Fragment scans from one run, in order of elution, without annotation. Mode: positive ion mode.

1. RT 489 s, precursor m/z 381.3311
mz[111.038] = 7; mz[113.019] = 10; mz[129.048] = 29; mz[145.043] = 23; mz[347.298] = 7; mz[363.309] = 6; mz[381.329] = 100

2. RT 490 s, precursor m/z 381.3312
mz[111.033] = 5; mz[113.015] = 8; mz[129.047] = 38; mz[130.049] = 8; mz[145.042] = 24; mz[363.318] = 15; mz[364.323] = 7; mz[365.295] = 5; mz[381.330] = 100

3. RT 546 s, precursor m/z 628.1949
mz[223.063] = 59; mz[225.045] = 27; mz[267.000] = 13; mz[281.052] = 15; mz[285.010] = 38; mz[299.062] = 55; mz[300.064] = 12; mz[355.070] = 100; mz[356.070] = 34; mz[357.067] = 21; mz[359.030] = 25; mz[360.029] = 11; mz[371.102] = 19; mz[429.088] = 10

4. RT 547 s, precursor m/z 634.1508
mz[223.063] = 9; mz[224.062] = 7; mz[225.050] = 7; mz[285.011] = 5; mz[287.003] = 6; mz[299.059] = 6; mz[300.066] = 5; mz[301.062] = 13; mz[355.067] = 5; mz[356.066] = 7; mz[357.069] = 15; mz[358.069] = 16; mz[359.059] = 7; mz[634.151] = 100

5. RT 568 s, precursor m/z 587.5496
mz[558.012] = 5; mz[587.549] = 100

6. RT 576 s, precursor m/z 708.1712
mz[223.065] = 4; mz[224.064] = 5; mz[287.010] = 4; mz[302.060] = 4; mz[355.068] = 7; mz[356.070] = 6; mz[357.070] = 11; mz[358.066] = 10; mz[359.027] = 4; mz[359.066] = 4; mz[362.025] = 3; mz[431.084] = 3; mz[432.095] = 4; mz[708.170] = 100

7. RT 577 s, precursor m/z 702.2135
mz[223.064] = 44; mz[225.043] = 19; mz[281.054] = 12; mz[285.009] = 32; mz[299.061] = 36; mz[300.062] = 16; mz[341.016] = 11; mz[355.070] = 100; mz[356.069] = 22; mz[357.067] = 18; mz[359.029] = 28; mz[371.102] = 19; mz[373.089] = 11; mz[429.089] = 18

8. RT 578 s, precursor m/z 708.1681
mz[225.063] = 7; mz[227.052] = 9; mz[356.072] = 9; mz[357.072] = 14; mz[358.069] = 8; mz[361.029] = 8; mz[708.170] = 100

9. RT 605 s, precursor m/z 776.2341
mz[223.065] = 27; mz[225.042] = 10; mz[281.051] = 12; mz[285.009] = 20; mz[299.062] = 43; mz[300.064] = 10; mz[341.019] = 10; mz[355.071] = 100; mz[356.070] = 26; mz[357.071] = 15; mz[359.029] = 37; mz[360.028] = 11; mz[371.102] = 36; mz[429.087] = 20

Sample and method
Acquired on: impact
Study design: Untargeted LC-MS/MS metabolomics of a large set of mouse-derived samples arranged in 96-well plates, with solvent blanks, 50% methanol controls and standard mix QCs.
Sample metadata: method: C18 RP-UHPLC, Bruker Maxis Impact, positive mode LC-MS/MS; run type: blank
Keywords: GNPS, Metabolomics, mus musculus
